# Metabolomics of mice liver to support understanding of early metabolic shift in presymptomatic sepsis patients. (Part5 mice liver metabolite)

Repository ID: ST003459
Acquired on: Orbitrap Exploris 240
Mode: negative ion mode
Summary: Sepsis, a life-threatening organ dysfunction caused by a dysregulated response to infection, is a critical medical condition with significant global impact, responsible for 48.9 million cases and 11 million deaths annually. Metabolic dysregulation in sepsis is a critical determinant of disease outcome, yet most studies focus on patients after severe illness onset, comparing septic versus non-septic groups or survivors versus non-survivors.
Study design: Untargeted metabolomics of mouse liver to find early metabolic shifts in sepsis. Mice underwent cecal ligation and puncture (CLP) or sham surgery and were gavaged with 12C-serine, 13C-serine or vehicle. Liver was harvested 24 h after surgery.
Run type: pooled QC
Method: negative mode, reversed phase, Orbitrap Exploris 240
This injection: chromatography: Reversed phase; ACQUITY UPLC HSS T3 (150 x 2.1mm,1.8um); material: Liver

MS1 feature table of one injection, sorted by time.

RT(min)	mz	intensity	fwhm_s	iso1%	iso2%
5.08	511.920	3.7e4	4	-	-
5.09	272.162	1.3e5	2	-	-
5.10	679.080	1.2e5	3	-	-
5.11	267.098	1.3e5	3	-	-
5.11	220.065	7.9e4	3	-	-
5.12	255.822	8.9e4	15	-	-
5.12	257.819	8.3e4	15	-	-
5.12	197.808	7.9e4	14	-	-
5.12	329.183	7.7e4	3	-	-
5.12	282.084	7.6e4	3	-	-
5.12	237.934	6.4e4	6	-	-
5.12	322.002	5.6e4	3	-	-
5.13	346.046	2.5e5	3	-	-
5.13	336.018	2.2e5	3	-	-
5.13	325.989	1.4e5	3	-	-
5.13	202.072	1.2e5	3	-	-
5.13	330.167	9.9e4	3	-	-
5.13	257.913	9.1e4	16	-	-
5.13	432.124	8.6e4	3	-	-
5.13	338.015	6.5e4	3	-	-
5.13	275.880	5.0e4	15	-	-
5.13	160.893	4.2e4	43	-	-
5.13	227.905	3.9e4	10	-	-
5.14	465.787	5.4e4	27	-	-
5.16	278.115	1.6e5	3	-	-
5.16	294.110	9.0e4	3	-	-
5.16	536.113	8.1e4	3	-	-
5.16	237.088	5.8e4	3	-	-
5.16	376.066	5.6e4	3	-	-
5.17	316.152	7.5e4	3	-	-
5.17	344.077	4.9e4	3	-	-
5.18	235.082	1.8e5	3	-	-
5.19	138.056	1.7e5	3	-	-
5.19	485.285	1.3e5	3	-	-
5.19	396.001	7.8e4	3	-	-
5.19	316.940	6.2e4	3	-	-
5.19	306.911	4.8e4	5	-	-
5.19	326.968	4.3e4	3	-	-
5.20	251.104	2.4e5	3	-	-
5.20	157.872	1.6e5	15	-	-
5.20	338.859	8.4e4	16	-	-
5.20	210.885	5.3e4	15	-	-
5.20	476.776	4.3e4	23	-	-
5.20	383.071	4.2e4	3	-	-
5.20	212.882	4.2e4	14	-	-
5.21	533.204	1.2e5	3	-	-
5.21	357.225	8.1e4	2	-	-
5.21	494.790	5.9e4	14	-	-
5.21	328.827	5.9e4	14	-	-
5.21	386.205	4.9e4	2	-	-
5.21	554.720	4.0e4	13	-	-
5.22	316.801	5.5e4	13	-	-
5.24	308.125	1.9e5	3	-	-
5.24	453.786	4.7e4	25	-	-
5.24	250.884	4.3e4	14	-	-
5.25	322.003	2.0e5	3	-	-
5.25	239.903	1.7e5	26	-	-
5.25	326.830	1.6e5	15	-	-
5.25	371.071	1.4e5	2	-	-
5.25	311.974	1.2e5	3	-	-
5.25	153.900	1.2e5	14	-	-
5.25	313.971	9.4e4	3	-	-
5.25	287.034	9.0e4	3	-	-
5.25	482.790	6.5e4	16	-	-
5.25	155.897	4.4e4	14	-	-
5.25	416.846	3.6e4	25	-	-
5.26	229.874	2.5e5	15	-	-
5.27	205.840	2.2e5	13	-	-
5.27	281.114	1.0e5	3	-	-
5.27	163.847	9.1e4	13	-	-
5.27	161.850	8.1e4	14	-	-
5.27	209.834	7.3e4	13	-	-
5.27	187.873	5.4e4	13	-	-
5.27	195.811	5.4e4	13	-	-
5.27	91.912	4.5e4	14	-	-
5.27	228.846	4.5e4	14	-	-
5.27	153.913	4.5e4	14	-	-
5.27	213.873	4.2e4	12	-	-
5.27	189.870	4.2e4	12	-	-
5.28	207.837	2.2e5	14	-	-
5.28	211.918	1.7e5	14	-	-
5.28	197.902	1.7e5	14	-	-
5.28	123.902	1.0e5	14	-	-
5.28	238.875	7.8e4	12	-	-
5.28	219.863	7.5e4	13	-	-
5.28	199.899	6.7e4	14	-	-
5.28	248.904	6.4e4	14	-	-
5.28	148.879	6.4e4	14	-	-
5.28	129.867	6.3e4	14	-	-
5.28	538.165	6.2e4	2	-	-
5.28	223.902	6.1e4	14	-	-
5.28	133.907	5.6e4	14	-	-
5.28	201.889	5.4e4	12	-	-
5.28	293.885	5.2e4	13	-	-
5.28	303.913	4.4e4	14	-	-
5.28	123.878	4.3e4	12	-	-
5.28	252.916	4.2e4	16	-	-
5.28	169.907	3.5e4	7	-	-
5.29	375.969	7.9e4	3	-	-
5.29	460.205	7.0e4	3	-	-
